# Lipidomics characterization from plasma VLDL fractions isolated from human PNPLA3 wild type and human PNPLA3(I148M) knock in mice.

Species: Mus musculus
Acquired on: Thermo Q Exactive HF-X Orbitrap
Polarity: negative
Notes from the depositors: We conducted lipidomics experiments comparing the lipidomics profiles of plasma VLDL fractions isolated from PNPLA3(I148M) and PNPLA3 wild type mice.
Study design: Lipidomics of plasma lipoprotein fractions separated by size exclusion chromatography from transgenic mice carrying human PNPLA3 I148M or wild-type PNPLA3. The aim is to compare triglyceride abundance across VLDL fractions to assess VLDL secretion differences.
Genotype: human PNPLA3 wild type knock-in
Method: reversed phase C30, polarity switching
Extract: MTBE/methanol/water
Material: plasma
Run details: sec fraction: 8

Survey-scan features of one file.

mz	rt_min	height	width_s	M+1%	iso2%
248.8272	6.42	9.4e4	52	-	-
236.9298	6.44	9.3e4	34	-	-
376.0680	6.44	5.8e4	29	-	-
514.8939	6.45	6.7e4	34	-	-
572.8221	6.47	5.8e4	12	-	-
548.9480	6.50	6.3e4	8	-	-
605.8553	6.50	5.8e4	17	-	-
574.8185	6.50	5.4e4	12	-	-
253.1448	6.50	4.6e4	8	-	-
439.8890	6.50	4.2e4	6	-	-
506.8730	6.51	1.0e5	4	-	-
844.9477	6.51	7.7e4	15	-	-
346.9973	6.51	6.9e4	16	-	-
584.8405	6.51	6.6e4	7	-	-
359.1077	6.51	5.4e4	6	-	-
600.8540	6.51	4.3e4	10	-	-
514.9216	6.53	1.2e5	69	-	-
242.1766	6.54	6.5e4	20	-	-
508.8930	6.56	1.1e5	61	-	-
243.0604	6.56	6.3e4	12	-	-
474.9074	6.56	4.8e4	10	-	-
248.7301	6.57	1.1e5	57	-	-
573.8914	6.57	9.8e4	9	-	-
383.0801	6.57	9.1e4	13	-	-
249.2137	6.57	8.7e4	30	-	-
666.8451	6.57	8.1e4	48	-	-
619.8703	6.57	6.3e4	8	-	-
279.0097	6.57	6.0e4	5	-	-
576.8134	6.57	4.6e4	7	-	-
212.9878	6.57	4.4e4	13	-	-
588.8353	6.58	1.1e5	35	-	-
452.9231	6.58	5.9e4	26	-	-
569.8687	6.58	5.2e4	6	-	-
204.9566	6.58	4.6e4	9	-	-
598.9219	6.60	6.5e4	11	-	-
634.8810	6.63	1.2e5	38	-	-
686.7913	6.63	5.8e4	6	-	-
372.1139	6.63	5.6e4	11	-	-
250.9806	6.64	1.2e5	16	-	-
236.9298	6.64	1.1e5	4	-	-
362.8764	6.64	8.4e4	6	-	-
227.0282	6.64	7.4e4	9	-	-
285.9093	6.64	6.1e4	22	-	-
585.9095	6.64	5.8e4	20	-	-
528.8322	6.64	5.4e4	7	-	-
492.8562	6.66	9.2e4	106	-	-
480.9607	6.66	7.6e4	35	-	-
589.9043	6.66	6.4e4	15	-	-
354.3020	6.67	9.6e4	9	-	-
542.8534	6.69	9.7e4	78	-	-
393.9435	6.69	5.7e4	10	-	-
508.8689	6.72	7.5e4	8	-	-
534.8669	6.72	7.1e4	15	-	-
219.0984	6.72	6.3e4	6	-	-
359.1081	6.73	6.6e4	22	-	-
505.9038	6.73	6.2e4	34	-	-
616.8707	6.75	1.2e5	36	-	-
540.9238	6.75	1.1e5	89	-	-
452.9234	6.75	8.7e4	30	-	-
346.9973	6.75	6.5e4	11	-	-
652.8291	6.76	1.8e5	76	-	-
743.5949	6.76	6.5e4	8	-	-
467.9486	6.76	6.1e4	6	-	-
566.8920	6.76	5.6e4	8	-	-
598.9222	6.78	7.5e4	12	-	-
540.8579	6.79	1.6e5	80	-	-
466.9448	6.79	1.2e5	78	-	-
688.7874	6.79	1.1e5	21	-	-
690.7841	6.79	9.3e4	88	-	-
251.0917	6.79	9.1e4	22	-	-
532.9316	6.79	7.8e4	9	-	-
212.9648	6.79	7.6e4	74	-	-
572.8221	6.79	6.6e4	53	-	-
372.1140	6.79	6.1e4	8	-	-
552.9427	6.81	1.3e5	77	-	-
460.8921	6.81	8.9e4	24	-	-
267.0681	6.81	6.6e4	18	-	-
540.8344	6.81	4.9e4	9	-	-
471.9426	6.82	5.0e4	9	-	-
210.8839	6.84	1.5e5	9	-	-
548.8827	6.84	9.2e4	51	-	-
670.8386	6.84	8.7e4	33	-	-
470.9131	6.84	6.3e4	7	-	-
534.9314	6.88	1.1e5	65	-	-
456.8979	6.88	1.0e5	74	-	-
346.8598	6.88	7.9e4	24	-	-
347.8758	6.88	6.4e4	10	-	-
508.8691	6.88	6.0e4	17	-	-
567.8706	6.88	5.9e4	9	-	-
587.9066	6.89	9.9e4	5	-	-
225.8970	6.91	8.8e4	9	-	-
229.0081	6.91	5.2e4	13	-	-
586.8379	6.92	1.2e5	38	-	-
249.1172	6.92	9.2e4	60	-	-
626.8561	6.92	8.2e4	7	-	-
250.9806	6.92	7.3e4	15	-	-
384.9485	6.92	7.0e4	26	-	-
396.8914	6.92	6.8e4	7	-	-
571.8937	6.92	6.3e4	22	-	-
458.8948	6.94	1.1e5	65	-	-
636.8780	6.94	8.3e4	32	-	-
548.9483	6.94	7.2e4	49	-	-
227.0280	6.94	5.1e4	4	-	-
484.9551	6.95	1.7e5	42	-	-
376.0677	6.95	7.1e4	10	-	-
243.0604	6.95	6.6e4	21	-	-
239.0671	6.95	5.8e4	9	-	-
280.0897	6.95	5.3e4	9	-	-
564.8951	6.95	5.2e4	7	-	-
814.6021	6.97	1.7e5	74	-	-
624.8590	6.97	1.7e5	52	-	-
584.8412	6.97	9.2e4	53	-	-
251.0916	6.97	7.8e4	9	-	-
460.8922	6.97	5.6e4	13	-	-
519.9195	6.97	5.1e4	4	-	-
208.0726	6.98	8.5e4	74	-	-
500.9066	7.01	1.3e5	65	-	-
490.8588	7.01	8.6e4	74	-	-
472.9361	7.03	1.2e5	59	-	-
249.1196	7.03	8.6e4	5	-	-
544.8484	7.03	5.3e4	9	-	-
638.8133	7.04	1.2e5	8	-	-
471.9432	7.04	8.3e4	14	-	-
256.9554	7.04	7.3e4	4	-	-
346.8601	7.04	5.7e4	8	-	-
567.8714	7.04	4.8e4	8	-	-
230.0415	7.06	6.1e4	37	-	-
762.6022	7.07	1.3e5	27	62	-
247.7945	7.07	1.0e5	81	-	-
250.1605	7.07	9.5e4	98	-	-
201.0988	7.07	6.6e4	18	-	-
294.9539	7.07	5.6e4	7	-	-
480.9610	7.09	6.1e4	14	-	-
248.8301	7.10	9.9e4	42	-	-
249.2140	7.10	8.1e4	11	-	-
574.8189	7.10	5.6e4	23	-	-
209.1542	7.10	4.3e4	5	-	-
538.9267	7.12	1.7e5	38	-	-
325.1843	7.12	1.1e5	4	-	-
636.8783	7.12	7.9e4	20	-	-
844.9492	7.12	7.8e4	6	-	-
474.9081	7.12	5.6e4	6	-	-
482.9579	7.13	1.6e5	79	-	-
743.5961	7.13	1.1e5	57	-	-
470.9135	7.13	6.9e4	27	-	-
250.9804	7.13	6.3e4	6	-	-
650.8316	7.13	5.7e4	16	-	-
602.9161	7.13	4.8e4	6	-	-
231.0482	7.14	5.7e4	11	-	-
566.8921	7.14	4.7e4	6	-	-
262.9896	7.16	8.9e4	69	-	-
540.8339	7.16	5.6e4	27	-	-
590.8980	7.17	1.2e5	60	-	-
248.9320	7.17	1.1e5	9	-	-
568.8928	7.19	1.7e5	86	-	-
658.8200	7.19	1.2e5	82	-	-
589.9039	7.19	6.9e4	11	-	-
640.8103	7.20	1.7e5	83	-	-
576.8826	7.20	1.2e5	31	-	-
249.1197	7.20	8.1e4	6	-	-
242.1765	7.20	7.9e4	30	-	-
359.1080	7.20	7.5e4	4	-	-
346.9972	7.20	6.7e4	17	-	-
744.5992	7.20	6.5e4	16	-	-
301.5250	7.20	5.4e4	25	-	-
249.0233	7.22	1.5e5	16	-	-
582.9092	7.23	1.3e5	67	-	-
465.3051	7.23	1.2e5	4	-	-
522.9104	7.23	8.7e4	54	-	-
249.9639	7.23	7.9e4	16	-	-
486.9525	7.25	1.1e5	26	-	-
587.9067	7.25	7.4e4	28	-	-
346.8599	7.25	6.8e4	14	-	-
262.0753	7.25	6.7e4	10	-	-
609.8494	7.25	4.8e4	19	-	-
396.8917	7.26	6.5e4	16	-	-
253.1450	7.26	5.9e4	9	-	-
285.9094	7.26	5.8e4	11	-	-
469.9464	7.28	6.0e4	8	-	-
504.8778	7.29	5.8e4	47	-	-
210.8838	7.31	1.5e5	9	-	-
256.9555	7.31	8.4e4	19	-	-
670.8387	7.31	8.4e4	23	-	-
644.8046	7.31	8.0e4	86	-	-
219.0984	7.31	5.6e4	19	-	-
249.2186	7.31	5.4e4	5	-	-
224.9378	7.32	1.3e5	43	-	-
736.5861	7.32	1.2e5	21	-	-
343.1241	7.32	6.7e4	11	-	-
536.8642	7.34	1.5e5	108	-	-
556.8713	7.34	1.0e5	54	-	-
600.9197	7.34	8.5e4	102	-	-
686.7897	7.34	7.2e4	14	-	-
280.0896	7.34	6.0e4	6	-	-
267.0678	7.34	6.0e4	4	-	-
554.8741	7.35	1.9e5	63	-	-
692.7812	7.35	8.6e4	17	-	-
372.1276	7.35	6.9e4	12	-	-
467.9481	7.37	4.7e4	6	-	-
735.5827	7.38	1.5e5	82	-	-
610.8430	7.38	1.5e5	54	-	-
642.8073	7.38	1.2e5	69	-	-
668.8422	7.38	9.9e4	40	-	-
621.8677	7.38	9.0e4	83	-	-
585.9098	7.38	7.3e4	45	-	-
737.5813	7.38	6.3e4	22	-	-
248.8265	7.40	8.7e4	22	-	-
666.8444	7.40	8.3e4	11	-	-
655.8296	7.40	7.0e4	4	-	-
619.8701	7.40	6.8e4	17	-	-
229.0082	7.40	5.4e4	13	-	-
602.8538	7.41	1.4e5	55	-	-
573.8914	7.41	9.8e4	21	-	-
243.0606	7.41	7.5e4	11	-	-
600.8539	7.41	6.5e4	11	-	-
632.8835	7.43	1.0e5	39	-	-
548.8830	7.44	8.2e4	13	-	-
346.9974	7.46	8.1e4	29	-	-
208.0726	7.46	7.6e4	7	-	-
285.9092	7.47	8.3e4	8	-	-
598.9224	7.47	7.3e4	48	-	-
460.8920	7.47	6.5e4	12	-	-
550.9454	7.48	1.4e5	79	-	-
212.9789	7.48	1.0e5	79	-	-
376.0679	7.48	5.6e4	9	-	-
245.9890	7.50	5.7e4	5	-	-
670.8383	7.52	7.1e4	9	-	-
650.8316	7.52	6.8e4	21	-	-
602.9160	7.52	6.4e4	20	-	-
505.9040	7.52	4.5e4	12	-	-
224.9333	7.53	1.1e5	29	-	-
554.9391	7.53	8.7e4	75	-	-
201.0989	7.53	7.8e4	49	-	-
571.8938	7.53	6.3e4	31	-	-
540.8341	7.53	6.0e4	8	-	-
472.9117	7.53	5.9e4	26	-	-
582.8831	7.55	4.6e4	16	-	-
414.1250	7.55	4.4e4	7	-	-
249.9638	7.56	8.6e4	11	-	-
253.1448	7.56	8.0e4	9	-	-
357.0643	7.56	5.6e4	18	-	-
736.5864	7.58	9.3e4	20	-	-
236.9294	7.60	1.3e5	9	-	-
636.8778	7.60	7.8e4	48	-	-
299.0979	7.60	7.8e4	54	-	-
248.9367	7.62	1.3e5	8	-	-
494.8529	7.62	6.8e4	18	-	-
748.6230	7.62	6.4e4	5	-	-
756.9465	7.62	6.2e4	8	-	-
470.9128	7.62	5.9e4	7	-	-
210.8839	7.63	1.8e5	8	-	-
212.8817	7.63	1.1e5	10	-	-
248.8310	7.63	1.1e5	8	-	-
225.8971	7.63	1.0e5	10	-	-
248.7306	7.63	1.0e5	10	-	-
243.0605	7.63	8.0e4	25	-	-
317.0963	7.63	7.0e4	11	-	-
236.1058	7.63	4.5e4	6	-	-
301.5269	7.63	4.2e4	5	-	-
262.9896	7.65	8.7e4	4	-	-
424.8888	7.66	9.4e4	12	-	-
655.8294	7.66	8.0e4	5	-	-
235.9192	7.66	7.1e4	20	-	-
237.0757	7.66	4.9e4	12	-	-
574.8188	7.68	5.3e4	23	-	-
299.9189	7.68	4.6e4	10	-	-
396.8916	7.69	6.4e4	8	-	-
384.9483	7.69	5.2e4	8	-	-
838.9486	7.71	8.0e4	17	-	-
688.9587	7.71	5.8e4	22	-	-
582.8828	7.74	5.8e4	9	-	-
692.7812	7.74	4.6e4	4	-	-
250.9805	7.75	9.1e4	19	-	-
219.0983	7.75	6.4e4	31	-	-
737.5809	7.77	6.6e4	17	-	-
414.9855	7.77	4.6e4	7	-	-
294.9538	7.78	7.2e4	20	-	-
301.5250	7.78	6.1e4	7	-	-
249.9637	7.80	9.9e4	9	-	-
415.9250	7.80	7.4e4	14	-	-
236.9296	7.80	5.5e4	9	-	-
456.8980	7.80	5.4e4	7	-	-
590.8333	7.80	5.4e4	6	-	-
372.1274	7.80	5.3e4	9	-	-
262.9898	7.80	5.0e4	5	-	-
540.8348	7.80	3.8e4	7	-	-
793.6302	7.81	1.3e5	21	-	-
573.8914	7.81	9.3e4	14	-	-
249.1169	7.83	9.4e4	98	-	-
466.9448	7.83	6.8e4	40	-	-
554.9395	7.83	4.7e4	8	-	-
588.8351	7.84	8.0e4	5	-	-
508.8716	7.86	5.4e4	13	-	-
244.1139	7.87	8.3e4	44	-	-
245.9890	7.89	7.2e4	36	-	-
256.9554	7.90	9.0e4	16	-	-
508.8935	7.90	6.2e4	19	-	-
229.0081	7.91	6.4e4	10	-	-
210.8837	7.91	6.1e4	14	-	-
460.8920	7.91	5.8e4	14	-	-
744.5988	7.91	5.1e4	6	-	-
367.1352	7.96	6.3e4	13	-	-
208.0725	7.97	8.8e4	26	-	-
249.9639	7.97	8.8e4	8	-	-
353.9547	7.97	6.8e4	19	-	-
556.8730	7.97	4.9e4	7	-	-
376.0678	7.99	7.8e4	47	-	-
301.5251	7.99	5.3e4	6	-	-
239.0670	8.00	4.7e4	6	-	-
362.8761	8.02	5.9e4	7	-	-
369.1028	8.03	6.0e4	8	-	-
670.8380	8.03	4.9e4	5	-	-
248.8269	8.05	9.2e4	31	-	-
534.8662	8.05	5.6e4	15	-	-
384.9486	8.06	6.9e4	4	-	-
456.8984	8.06	6.5e4	19	-	-
736.5865	8.08	7.0e4	9	-	-
582.8822	8.08	5.2e4	11	-	-
587.9065	8.08	5.1e4	7	-	-
212.9648	8.11	6.3e4	16	-	-
224.9318	8.12	9.0e4	7	-	-
632.8837	8.12	7.5e4	7	-	-
248.9370	8.14	1.8e5	15	-	-
588.8356	8.14	6.4e4	13	-	-
227.0280	8.14	5.4e4	19	-	-
236.9295	8.15	9.0e4	19	-	-
838.9487	8.15	8.5e4	16	-	-
250.9805	8.15	8.2e4	13	-	-
362.8759	8.15	7.5e4	12	-	-
458.8944	8.15	7.3e4	9	-	-
378.9324	8.15	5.2e4	10	-	-
330.1118	8.18	7.7e4	16	-	-
762.6017	8.20	1.1e5	18	37	-
362.9413	8.22	7.6e4	30	-	-
393.9437	8.22	4.9e4	9	-	-
542.8534	8.24	5.1e4	24	-	-
644.8047	8.25	5.7e4	4	-	-
424.8885	8.27	1.3e5	11	-	-
250.9805	8.27	1.2e5	19	-	-
236.9296	8.27	1.0e5	14	-	-
219.0984	8.27	6.6e4	19	-	-
392.8196	8.27	4.7e4	7	-	-
248.7300	8.28	1.3e5	57	-	-
586.8379	8.31	1.0e5	35	-	-
235.9192	8.33	7.3e4	15	-	-
548.9479	8.33	5.3e4	6	-	-
224.9364	8.34	1.3e5	35	-	-
688.7859	8.34	6.0e4	9	-	-
239.9027	8.34	5.2e4	8	-	-
506.8714	8.34	5.1e4	8	-	-
248.9369	8.36	1.4e5	8	-	-
262.9895	8.36	8.6e4	25	-	-
668.8423	8.36	7.9e4	19	-	-
486.9524	8.36	6.8e4	14	-	-
644.8039	8.36	6.5e4	8	-	-
508.8936	8.36	5.1e4	19	-	-
237.0755	8.37	5.8e4	15	-	-
736.5846	8.39	7.3e4	5	-	-
280.0897	8.39	6.8e4	14	-	-
393.9430	8.39	6.2e4	14	-	-
353.9547	8.40	9.0e4	26	-	-
267.0679	8.40	8.2e4	5	-	-
492.8561	8.40	7.9e4	35	-	-
346.9973	8.40	7.7e4	51	-	-
414.9848	8.40	6.3e4	8	-	-
403.0931	8.40	5.4e4	12	-	-
209.1539	8.40	5.2e4	11	-	-
590.8979	8.42	7.0e4	33	-	-
556.8711	8.42	6.8e4	19	-	-
399.9595	8.42	6.6e4	6	-	-
287.0693	8.42	4.8e4	10	-	-
245.9890	8.43	5.8e4	10	-	-
632.8835	8.45	8.1e4	14	-	-
384.9483	8.45	7.2e4	12	-	-
212.9876	8.45	3.9e4	8	-	-
248.8286	8.46	1.1e5	62	-	-
262.9896	8.46	8.3e4	13	-	-
396.8916	8.46	6.2e4	44	-	-
343.1238	8.46	5.6e4	8	-	-
231.0486	8.46	5.2e4	12	-	-
219.0984	8.46	5.0e4	4	-	-
248.9324	8.48	9.1e4	16	-	-
571.8933	8.48	5.9e4	4	-	-
224.9327	8.49	1.3e5	27	-	-
514.9210	8.49	7.6e4	10	-	-
249.2138	8.50	7.8e4	9	-	-
367.1354	8.50	6.5e4	11	-	-
369.1031	8.50	4.5e4	8	-	-
458.8945	8.52	5.7e4	19	-	-
588.8361	8.52	5.3e4	5	-	-
621.8685	8.52	4.8e4	12	-	-
838.9476	8.53	5.4e4	13	-	-
607.8523	8.55	4.5e4	7	-	-
534.9315	8.56	8.6e4	22	-	-
743.5954	8.56	6.4e4	8	-	-
249.9640	8.58	8.9e4	5	-	-
242.1765	8.59	8.3e4	54	-	-
773.6419	8.59	5.4e4	8	-	-
634.8808	8.61	6.2e4	17	-	-
456.8980	8.61	5.5e4	7	-	-
